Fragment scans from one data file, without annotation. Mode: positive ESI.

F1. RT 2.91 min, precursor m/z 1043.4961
	243.1013 [129]
	283.1089 [336]
	301.1192 [184]
	465.2637 [1000]
	561.2253 [228]
	579.2358 [368]
	725.3693 [116]
	759.3414 [115]
	777.3511 [302]
	877.4167 [492]

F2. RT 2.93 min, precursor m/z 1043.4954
	283.1089 [315]
	301.1193 [241]
	465.2638 [1000]
	561.2253 [190]
	579.2360 [418]
	725.3693 [146]
	759.3409 [118]
	777.3512 [293]
	859.4077 [105]
	877.4169 [574]

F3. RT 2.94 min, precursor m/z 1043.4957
	243.1013 [125]
	283.1089 [309]
	301.1192 [206]
	465.2638 [1000]
	561.2252 [210]
	579.2358 [371]
	725.3691 [136]
	759.3411 [122]
	777.3512 [294]
	877.4167 [552]

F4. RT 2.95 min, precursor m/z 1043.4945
	283.1090 [294]
	301.1193 [211]
	465.2639 [1000]
	561.2255 [200]
	579.2360 [376]
	725.3696 [118]
	759.3414 [117]
	777.3514 [299]
	859.4083 [110]
	877.4171 [557]

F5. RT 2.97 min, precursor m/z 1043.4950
	261.1122 [107]
	283.1090 [327]
	301.1193 [238]
	465.2639 [1000]
	561.2254 [210]
	579.2360 [414]
	725.3694 [139]
	759.3413 [116]
	777.3514 [273]
	877.4171 [557]

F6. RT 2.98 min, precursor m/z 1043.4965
	243.1014 [105]
	283.1089 [282]
	301.1193 [211]
	465.2638 [1000]
	561.2253 [211]
	579.2361 [395]
	725.3695 [132]
	777.3512 [297]
	859.4081 [121]
	877.4170 [571]

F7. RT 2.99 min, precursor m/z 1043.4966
	283.1089 [280]
	301.1193 [232]
	465.2637 [1000]
	561.2253 [175]
	579.2359 [405]
	725.3692 [143]
	759.3414 [116]
	777.3512 [281]
	859.4072 [110]
	877.4167 [546]

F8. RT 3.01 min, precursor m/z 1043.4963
	283.1089 [267]
	301.1193 [206]
	465.2638 [1000]
	561.2253 [207]
	579.2360 [386]
	725.3693 [151]
	759.3413 [100]
	777.3513 [272]
	859.4073 [121]
	877.4168 [528]

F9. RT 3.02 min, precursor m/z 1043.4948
	283.1089 [299]
	301.1193 [211]
	465.2639 [1000]
	561.2253 [198]
	579.2360 [364]
	725.3694 [116]
	759.3410 [119]
	777.3513 [274]
	859.4078 [105]
	877.4169 [516]

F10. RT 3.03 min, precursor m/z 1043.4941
	283.1090 [298]
	301.1194 [213]
	465.2639 [1000]
	561.2255 [211]
	579.2361 [370]
	725.3695 [116]
	759.3413 [130]
	777.3514 [270]
	859.4083 [99]
	877.4171 [507]

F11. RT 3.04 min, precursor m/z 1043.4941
	283.1089 [276]
	301.1192 [173]
	465.2637 [1000]
	561.2252 [181]
	579.2358 [370]
	725.3690 [106]
	759.3410 [103]
	777.3511 [281]
	859.4074 [107]
	877.4166 [522]

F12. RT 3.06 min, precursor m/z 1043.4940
	261.1120 [111]
	283.1087 [299]
	301.1191 [216]
	465.2635 [1000]
	561.2250 [188]
	579.2357 [398]
	725.3689 [135]
	759.3408 [114]
	777.3508 [306]
	877.4163 [572]

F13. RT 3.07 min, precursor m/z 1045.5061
	283.1087 [368]
	301.1191 [240]
	467.2791 [1000]
	561.2250 [258]
	579.2356 [500]
	727.3850 [157]
	759.3406 [145]
	777.3507 [360]
	859.4067 [149]
	877.4163 [733]

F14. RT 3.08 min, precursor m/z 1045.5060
	283.1087 [356]
	301.1191 [258]
	466.2669 [135]
	467.2791 [1000]
	561.2250 [232]
	579.2356 [463]
	727.3848 [170]
	759.3405 [140]
	777.3507 [357]
	877.4163 [753]

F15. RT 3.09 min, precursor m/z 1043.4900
	243.1012 [108]
	283.1088 [286]
	301.1191 [194]
	465.2635 [1000]
	561.2250 [200]
	579.2357 [391]
	725.3689 [128]
	759.3406 [118]
	777.3508 [272]
	877.4163 [502]

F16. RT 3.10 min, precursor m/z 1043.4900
	283.1087 [271]
	301.1191 [212]
	465.2635 [1000]
	561.2249 [193]
	579.2355 [385]
	725.3687 [125]
	759.3405 [120]
	777.3508 [300]
	859.4070 [126]
	877.4163 [531]

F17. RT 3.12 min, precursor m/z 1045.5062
	283.1087 [329]
	301.1191 [220]
	467.2791 [1000]
	561.2250 [216]
	579.2357 [449]
	727.3849 [171]
	759.3408 [135]
	777.3508 [360]
	859.4073 [119]
	877.4166 [768]

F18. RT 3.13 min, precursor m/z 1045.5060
	283.1088 [365]
	301.1191 [246]
	466.2668 [158]
	467.2791 [1000]
	561.2250 [235]
	579.2357 [474]
	727.3853 [174]
	777.3510 [377]
	859.4073 [141]
	877.4164 [790]

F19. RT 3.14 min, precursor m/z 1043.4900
	283.1087 [336]
	301.1190 [260]
	465.2634 [1000]
	561.2250 [212]
	579.2357 [427]
	725.3688 [113]
	759.3407 [121]
	777.3508 [271]
	859.4070 [110]
	877.4163 [522]

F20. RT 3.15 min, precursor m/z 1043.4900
	243.1012 [108]
	283.1087 [297]
	301.1191 [220]
	465.2635 [1000]
	561.2250 [205]
	579.2357 [386]
	725.3688 [136]
	759.3406 [115]
	777.3508 [265]
	877.4164 [516]

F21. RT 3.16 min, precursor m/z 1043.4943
	243.1012 [109]
	283.1087 [322]
	301.1190 [229]
	465.2634 [1000]
	561.2250 [207]
	579.2356 [404]
	725.3688 [125]
	759.3405 [116]
	777.3508 [279]
	877.4164 [535]

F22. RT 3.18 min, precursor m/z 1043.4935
	243.1012 [113]
	283.1087 [342]
	301.1190 [238]
	465.2634 [1000]
	561.2250 [204]
	579.2356 [392]
	725.3688 [140]
	759.3408 [114]
	777.3508 [273]
	877.4165 [512]

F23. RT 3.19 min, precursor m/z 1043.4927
	243.1011 [115]
	283.1086 [318]
	301.1190 [228]
	465.2633 [1000]
	561.2248 [208]
	579.2355 [405]
	725.3686 [130]
	759.3405 [111]
	777.3506 [269]
	877.4162 [534]

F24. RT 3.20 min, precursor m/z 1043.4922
	243.1012 [110]
	283.1086 [322]
	301.1190 [230]
	465.2633 [1000]
	561.2249 [201]
	579.2355 [417]
	725.3687 [131]
	759.3404 [120]
	777.3506 [262]
	877.4163 [519]

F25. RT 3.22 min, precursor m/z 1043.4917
	243.1012 [106]
	283.1086 [310]
	301.1190 [218]
	465.2634 [1000]
	561.2249 [210]
	579.2355 [403]
	725.3687 [131]
	759.3405 [109]
	777.3507 [275]
	877.4162 [544]

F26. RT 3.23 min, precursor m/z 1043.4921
	243.1012 [102]
	283.1087 [285]
	301.1190 [192]
	465.2635 [1000]
	561.2249 [194]
	579.2355 [351]
	725.3688 [129]
	759.3406 [116]
	777.3507 [264]
	877.4163 [509]

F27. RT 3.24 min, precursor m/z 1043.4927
	283.1087 [267]
	301.1190 [205]
	465.2634 [1000]
	561.2249 [198]
	579.2355 [373]
	725.3687 [124]
	759.3408 [113]
	777.3505 [255]
	859.4070 [109]
	877.4161 [556]

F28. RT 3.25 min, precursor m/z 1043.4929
	283.1087 [259]
	301.1191 [221]
	465.2635 [1000]
	561.2250 [213]
	579.2357 [361]
	725.3689 [129]
	759.3408 [108]
	777.3508 [258]
	859.4070 [124]
	877.4163 [478]

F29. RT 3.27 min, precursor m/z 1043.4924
	283.1087 [254]
	301.1190 [207]
	465.2634 [1000]
	561.2249 [213]
	579.2355 [367]
	725.3687 [126]
	759.3405 [133]
	777.3506 [240]
	859.4066 [149]
	877.4161 [490]

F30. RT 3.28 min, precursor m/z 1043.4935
	283.1088 [262]
	301.1191 [206]
	465.2635 [1000]
	561.2250 [221]
	579.2357 [363]
	725.3689 [147]
	759.3407 [130]
	777.3509 [265]
	859.4071 [138]
	877.4162 [498]

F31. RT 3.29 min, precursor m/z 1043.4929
	283.1088 [250]
	301.1191 [206]
	465.2635 [1000]
	561.2250 [218]
	579.2357 [358]
	725.3690 [134]
	759.3409 [120]
	777.3510 [245]
	859.4071 [132]
	877.4163 [475]

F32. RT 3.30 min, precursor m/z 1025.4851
	465.2635 [69]
	561.2260 [71]
	579.2377 [283]
	597.2485 [59]
	707.3580 [106]
	727.3009 [75]
	925.4163 [95]
	997.4869 [50]
	1007.4715 [347]
	1025.4813 [1000]

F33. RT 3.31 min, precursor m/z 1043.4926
	283.1087 [252]
	301.1191 [221]
	465.2636 [1000]
	561.2250 [241]
	579.2357 [400]
	725.3690 [129]
	759.3405 [148]
	777.3507 [288]
	859.4069 [139]
	877.4162 [566]

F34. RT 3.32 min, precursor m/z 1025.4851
	283.1089 [60]
	465.2635 [99]
	561.2256 [112]
	579.2379 [273]
	707.3583 [97]
	727.3008 [73]
	925.4165 [74]
	997.4871 [68]
	1007.4713 [356]
	1025.4817 [1000]

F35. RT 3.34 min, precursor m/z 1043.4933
	261.1120 [113]
	283.1087 [288]
	301.1191 [219]
	465.2635 [1000]
	561.2250 [242]
	579.2356 [365]
	725.3687 [120]
	759.3408 [112]
	777.3507 [293]
	877.4163 [510]

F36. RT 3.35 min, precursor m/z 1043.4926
	283.1087 [295]
	301.1191 [213]
	465.2635 [1000]
	561.2250 [205]
	579.2357 [371]
	725.3688 [140]
	759.3410 [98]
	777.3510 [241]
	859.4073 [112]
	877.4162 [495]

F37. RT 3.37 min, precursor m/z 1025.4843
	465.2636 [54]
	561.2261 [80]
	579.2380 [324]
	597.2488 [55]
	707.3586 [146]
	727.3012 [89]
	925.4164 [110]
	997.4866 [77]
	1007.4720 [442]
	1025.4818 [1000]

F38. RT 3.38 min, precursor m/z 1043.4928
	283.1088 [283]
	301.1192 [202]
	465.2636 [1000]
	561.2251 [201]
	579.2358 [402]
	590.3348 [171]
	725.3691 [126]
	759.3409 [132]
	777.3510 [255]
	877.4164 [516]

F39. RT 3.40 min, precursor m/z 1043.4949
	283.1088 [297]
	301.1191 [219]
	465.2636 [1000]
	561.2250 [192]
	579.2357 [383]
	590.3348 [165]
	725.3690 [132]
	777.3509 [278]
	859.4078 [111]
	877.4163 [513]

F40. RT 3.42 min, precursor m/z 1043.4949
	261.1119 [113]
	283.1087 [265]
	301.1190 [204]
	465.2634 [1000]
	561.2247 [221]
	579.2355 [385]
	725.3690 [121]
	777.3508 [220]
	859.4066 [151]
	877.4161 [496]

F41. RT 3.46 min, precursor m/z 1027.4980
	261.1119 [183]
	299.1869 [74]
	303.1346 [152]
	433.1877 [161]
	451.2112 [88]
	465.2632 [1000]
	563.2404 [640]
	725.3686 [145]
	761.3557 [448]
	861.4212 [709]

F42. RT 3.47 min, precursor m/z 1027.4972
	261.1118 [187]
	299.1867 [75]
	303.1344 [168]
	433.1876 [167]
	451.2112 [81]
	465.2631 [1000]
	563.2402 [631]
	725.3684 [165]
	761.3554 [446]
	861.4208 [700]

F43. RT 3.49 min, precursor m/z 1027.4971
	261.1118 [190]
	299.1868 [79]
	303.1345 [159]
	433.1877 [173]
	451.2112 [84]
	465.2632 [1000]
	563.2404 [644]
	725.3685 [166]
	761.3556 [457]
	861.4210 [742]

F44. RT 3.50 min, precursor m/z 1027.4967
	261.1118 [193]
	299.1868 [73]
	303.1345 [145]
	433.1877 [166]
	451.2112 [81]
	465.2632 [1000]
	563.2403 [662]
	725.3685 [158]
	761.3556 [455]
	861.4210 [751]

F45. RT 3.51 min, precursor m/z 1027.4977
	261.1119 [192]
	303.1345 [168]
	433.1878 [163]
	451.2112 [85]
	465.2632 [1000]
	563.2404 [644]
	707.3581 [73]
	725.3685 [155]
	761.3557 [455]
	861.4212 [726]

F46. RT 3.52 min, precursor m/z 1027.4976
	261.1119 [183]
	299.1868 [72]
	303.1346 [157]
	433.1877 [172]
	451.2113 [80]
	465.2632 [1000]
	563.2404 [642]
	725.3685 [152]
	761.3558 [436]
	861.4214 [688]

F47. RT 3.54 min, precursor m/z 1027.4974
	261.1119 [188]
	299.1870 [72]
	303.1346 [163]
	433.1879 [163]
	451.2114 [78]
	465.2634 [1000]
	563.2406 [616]
	725.3688 [141]
	761.3559 [409]
	861.4216 [651]

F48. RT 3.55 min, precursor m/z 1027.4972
	169.0623 [67]
	261.1119 [181]
	303.1346 [158]
	433.1878 [167]
	451.2113 [76]
	465.2633 [1000]
	563.2405 [609]
	725.3687 [140]
	761.3558 [422]
	861.4213 [637]

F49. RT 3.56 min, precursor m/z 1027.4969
	261.1118 [168]
	299.1868 [65]
	303.1345 [150]
	433.1877 [153]
	451.2112 [78]
	465.2632 [1000]
	563.2402 [591]
	725.3683 [127]
	761.3554 [391]
	861.4209 [601]

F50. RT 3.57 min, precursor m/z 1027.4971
	261.1118 [174]
	303.1346 [139]
	433.1878 [160]
	451.2113 [74]
	465.2632 [1000]
	563.2404 [591]
	725.3687 [136]
	733.3605 [64]
	761.3557 [395]
	861.4211 [605]

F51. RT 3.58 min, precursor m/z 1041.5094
	261.1119 [201]
	303.1346 [124]
	433.1879 [164]
	465.2633 [234]
	479.2790 [1000]
	563.2405 [592]
	739.3842 [114]
	761.3558 [268]
	775.3713 [271]
	875.4366 [803]

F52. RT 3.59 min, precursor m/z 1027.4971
	261.1119 [173]
	303.1346 [145]
	433.1878 [150]
	451.2113 [71]
	465.2632 [1000]
	563.2404 [604]
	725.3686 [135]
	733.3605 [61]
	761.3557 [409]
	861.4213 [612]

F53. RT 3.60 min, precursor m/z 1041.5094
	261.1120 [257]
	479.2791 [1000]
	534.2333 [445]
	563.2407 [607]
	739.3844 [197]
	761.3561 [315]
	775.3719 [209]
	875.4370 [708]
	973.4521 [815]
	973.9535 [358]

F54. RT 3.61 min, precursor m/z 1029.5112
	261.1118 [195]
	299.1868 [81]
	303.1346 [161]
	433.1877 [176]
	451.2112 [82]
	467.2789 [1000]
	563.2404 [723]
	727.3843 [208]
	761.3557 [506]
	861.4212 [831]

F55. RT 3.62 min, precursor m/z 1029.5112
	261.1119 [193]
	299.1869 [74]
	303.1346 [153]
	433.1878 [175]
	451.2113 [83]
	467.2789 [1000]
	563.2405 [709]
	727.3844 [215]
	761.3558 [526]
	861.4214 [833]

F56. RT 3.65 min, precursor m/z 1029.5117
	261.1120 [347]
	465.2634 [504]
	466.2668 [667]
	467.2790 [1000]
	563.2406 [921]
	564.2440 [418]
	761.3557 [595]
	763.3620 [391]
	861.4214 [930]
	863.4276 [741]

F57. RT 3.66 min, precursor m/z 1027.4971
	261.1118 [196]
	299.1868 [75]
	303.1346 [163]
	433.1877 [163]
	451.2113 [78]
	465.2632 [1000]
	563.2404 [617]
	725.3686 [142]
	761.3557 [403]
	861.4211 [618]

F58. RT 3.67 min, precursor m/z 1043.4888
	261.1120 [161]
	299.1870 [75]
	303.1347 [129]
	433.1879 [149]
	451.2115 [73]
	481.2583 [1000]
	563.2407 [601]
	741.3637 [212]
	761.3559 [417]
	861.4216 [708]

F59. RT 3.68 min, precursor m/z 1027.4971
	261.1120 [171]
	299.1870 [67]
	303.1346 [161]
	433.1879 [155]
	451.2114 [78]
	465.2634 [1000]
	563.2406 [635]
	725.3688 [158]
	761.3559 [446]
	861.4214 [703]

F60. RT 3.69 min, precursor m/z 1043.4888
	261.1120 [230]
	303.1347 [144]
	433.1880 [151]
	481.2584 [1000]
	481.2947 [138]
	563.2408 [708]
	741.3637 [200]
	761.3560 [488]
	861.4216 [649]
	875.4369 [197]

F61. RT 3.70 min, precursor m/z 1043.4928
	261.1120 [236]
	303.1347 [144]
	433.1880 [166]
	481.2584 [1000]
	481.2946 [255]
	563.2408 [707]
	741.3638 [151]
	761.3560 [489]
	861.4215 [568]
	875.4370 [293]

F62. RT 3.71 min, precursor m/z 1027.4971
	169.0624 [64]
	261.1120 [174]
	303.1347 [142]
	433.1880 [160]
	451.2115 [80]
	465.2635 [1000]
	563.2407 [620]
	725.3689 [144]
	761.3561 [448]
	861.4217 [654]

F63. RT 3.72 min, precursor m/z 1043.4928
	261.1121 [219]
	303.1348 [162]
	433.1880 [174]
	481.2585 [1000]
	481.2947 [291]
	563.2408 [795]
	741.3638 [146]
	761.3561 [508]
	861.4216 [584]
	875.4370 [282]

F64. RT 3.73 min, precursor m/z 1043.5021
	261.1120 [244]
	303.1347 [161]
	433.1879 [188]
	481.2585 [1000]
	481.2946 [330]
	563.2407 [791]
	741.3637 [164]
	761.3559 [540]
	861.4214 [584]
	875.4369 [289]

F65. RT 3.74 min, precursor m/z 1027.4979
	169.0623 [63]
	261.1119 [168]
	303.1346 [144]
	433.1878 [157]
	451.2113 [74]
	465.2632 [1000]
	563.2404 [604]
	725.3687 [138]
	761.3558 [419]
	861.4213 [646]

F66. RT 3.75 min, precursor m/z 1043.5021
	261.1120 [318]
	303.1348 [220]
	433.1880 [243]
	481.2585 [700]
	481.2949 [751]
	563.2408 [1000]
	675.3062 [362]
	761.3560 [708]
	861.4214 [519]
	875.4371 [567]

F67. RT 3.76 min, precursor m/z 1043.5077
	261.1122 [322]
	303.1348 [252]
	481.2586 [418]
	481.2947 [850]
	563.2408 [1000]
	675.3062 [738]
	761.3558 [455]
	775.3716 [265]
	861.4217 [349]
	875.4373 [833]

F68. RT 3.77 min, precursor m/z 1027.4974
	261.1120 [171]
	299.1869 [64]
	303.1346 [145]
	433.1879 [155]
	451.2114 [79]
	465.2634 [1000]
	563.2405 [625]
	725.3688 [137]
	761.3559 [427]
	861.4215 [655]

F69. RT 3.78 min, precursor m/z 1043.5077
	261.1122 [190]
	433.1880 [140]
	465.2636 [159]
	481.2948 [706]
	563.2408 [557]
	675.3062 [219]
	741.4012 [147]
	775.3718 [424]
	875.4372 [1000]
	877.4438 [135]

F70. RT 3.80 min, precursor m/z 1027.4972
	261.1120 [172]
	303.1346 [147]
	433.1879 [151]
	451.2114 [77]
	465.2633 [1000]
	563.2406 [617]
	725.3688 [141]
	733.3608 [65]
	761.3560 [426]
	861.4214 [687]

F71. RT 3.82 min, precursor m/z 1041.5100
	261.1120 [162]
	303.1347 [139]
	433.1878 [137]
	479.2792 [1000]
	563.2408 [586]
	675.3064 [112]
	739.3843 [167]
	761.3558 [284]
	775.3715 [217]
	875.4370 [621]

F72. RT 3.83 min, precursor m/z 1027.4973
	261.1119 [178]
	303.1346 [146]
	433.1878 [168]
	451.2113 [78]
	465.2633 [1000]
	563.2405 [638]
	725.3687 [157]
	733.3606 [68]
	761.3558 [436]
	861.4213 [710]

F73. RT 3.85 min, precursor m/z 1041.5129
	261.1121 [187]
	303.1349 [148]
	433.1880 [154]
	479.2791 [1000]
	563.2407 [637]
	739.3847 [159]
	761.3559 [288]
	775.3715 [268]
	861.4214 [119]
	875.4371 [682]

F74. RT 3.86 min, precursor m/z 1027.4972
	261.1119 [175]
	303.1346 [150]
	433.1878 [157]
	451.2113 [76]
	465.2633 [1000]
	563.2405 [626]
	725.3687 [153]
	733.3607 [64]
	761.3558 [463]
	861.4214 [732]

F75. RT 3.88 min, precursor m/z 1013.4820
	261.1119 [110]
	303.1346 [94]
	433.1878 [93]
	451.2117 [46]
	451.2477 [1000]
	563.2406 [375]
	581.3004 [83]
	711.3531 [193]
	761.3558 [244]
	861.4213 [310]

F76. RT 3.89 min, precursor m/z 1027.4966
	261.1119 [168]
	299.1869 [69]
	303.1346 [130]
	433.1878 [152]
	451.2113 [72]
	465.2633 [1000]
	563.2405 [631]
	725.3687 [153]
	761.3558 [448]
	861.4213 [742]

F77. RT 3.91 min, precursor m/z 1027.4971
	169.0624 [65]
	261.1120 [169]
	303.1347 [144]
	433.1878 [154]
	451.2114 [85]
	465.2635 [1000]
	563.2406 [636]
	725.3688 [157]
	761.3557 [433]
	861.4212 [698]

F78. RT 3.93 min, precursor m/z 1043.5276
	261.1119 [207]
	303.1346 [188]
	433.1878 [283]
	451.2111 [125]
	465.2633 [196]
	481.2945 [1000]
	563.2405 [832]
	741.4008 [211]
	761.3554 [554]
	861.4208 [899]

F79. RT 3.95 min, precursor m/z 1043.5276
	261.1120 [546]
	303.1347 [447]
	465.2634 [748]
	479.2790 [432]
	480.2825 [818]
	481.2947 [508]
	563.2408 [1000]
	861.4212 [583]
	877.4176 [424]
	877.4427 [567]

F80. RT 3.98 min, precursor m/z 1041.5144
	261.1121 [189]
	303.1348 [133]
	433.1880 [130]
	479.2792 [1000]
	563.2407 [630]
	739.3845 [161]
	761.3561 [372]
	775.3713 [131]
	861.4215 [231]
	875.4371 [584]

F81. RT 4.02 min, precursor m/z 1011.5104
	303.1348 [309]
	433.1880 [280]
	449.2686 [954]
	465.2635 [1000]
	547.2688 [509]
	563.2408 [650]
	745.3841 [308]
	761.3560 [411]
	845.4499 [425]
	861.4214 [508]

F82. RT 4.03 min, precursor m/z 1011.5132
	303.1347 [261]
	433.1880 [237]
	449.2687 [634]
	465.2635 [1000]
	547.2689 [492]
	563.2408 [486]
	745.3843 [293]
	761.3560 [294]
	845.4498 [504]
	861.4213 [341]

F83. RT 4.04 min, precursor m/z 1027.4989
	261.1121 [202]
	303.1347 [150]
	433.1880 [163]
	451.2114 [83]
	465.2635 [1000]
	563.2407 [614]
	725.3692 [194]
	761.3560 [414]
	861.4214 [565]
	875.4363 [108]

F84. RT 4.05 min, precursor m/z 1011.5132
	303.1347 [222]
	433.1878 [256]
	449.2685 [546]
	465.2634 [1000]
	547.2686 [613]
	563.2405 [442]
	745.3840 [409]
	761.3556 [300]
	845.4496 [490]
	861.4211 [426]

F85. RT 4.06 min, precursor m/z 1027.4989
	261.1120 [189]
	303.1347 [113]
	433.1880 [182]
	451.2113 [119]
	465.2634 [1000]
	563.2405 [747]
	725.3686 [113]
	761.3559 [508]
	861.4216 [795]
	975.3722 [144]

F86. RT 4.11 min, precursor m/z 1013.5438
	245.1406 [97]
	299.1870 [123]
	303.1347 [204]
	417.2163 [229]
	467.2791 [1000]
	543.3206 [60]
	547.2687 [507]
	711.4129 [258]
	745.3842 [427]
	845.4496 [606]

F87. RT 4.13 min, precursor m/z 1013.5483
	245.1406 [86]
	299.1870 [139]
	303.1347 [165]
	417.2164 [219]
	433.1880 [94]
	467.2791 [1000]
	547.2687 [587]
	711.4130 [270]
	745.3842 [434]
	845.4496 [617]

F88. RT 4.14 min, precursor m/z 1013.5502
	245.1407 [71]
	299.1870 [132]
	303.1347 [105]
	417.2163 [133]
	433.1880 [182]
	467.2792 [1000]
	547.2688 [702]
	711.4130 [241]
	745.3843 [437]
	845.4497 [671]

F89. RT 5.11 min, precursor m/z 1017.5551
	253.1404 [359]
	283.1506 [858]
	329.1926 [1000]
	347.2036 [246]
	359.2036 [506]
	377.2141 [598]
	475.2268 [279]
	597.3214 [739]
	627.3318 [248]
	673.3738 [543]

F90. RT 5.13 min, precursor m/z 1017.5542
	253.1403 [381]
	283.1505 [892]
	301.1609 [265]
	329.1925 [1000]
	347.2035 [299]
	359.2035 [492]
	377.2141 [653]
	475.2267 [310]
	597.3213 [809]
	673.3737 [544]

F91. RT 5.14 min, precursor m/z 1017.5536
	253.1404 [471]
	283.1506 [987]
	301.1609 [327]
	329.1926 [1000]
	359.2036 [459]
	377.2141 [724]
	475.2269 [310]
	551.2791 [297]
	597.3214 [846]
	673.3738 [580]

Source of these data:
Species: Methylobacter tundripaludum
Acquired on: Q-Exactive
Preparation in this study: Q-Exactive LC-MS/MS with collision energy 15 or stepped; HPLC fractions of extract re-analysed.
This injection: method: collision energy 15; treatment: 15N-labelled nitrogen source
Title: Methylobacter Natural Product Discovery
Keywords: Natural Products, Mass spectrometry, MS/MS, Discovery
Accession: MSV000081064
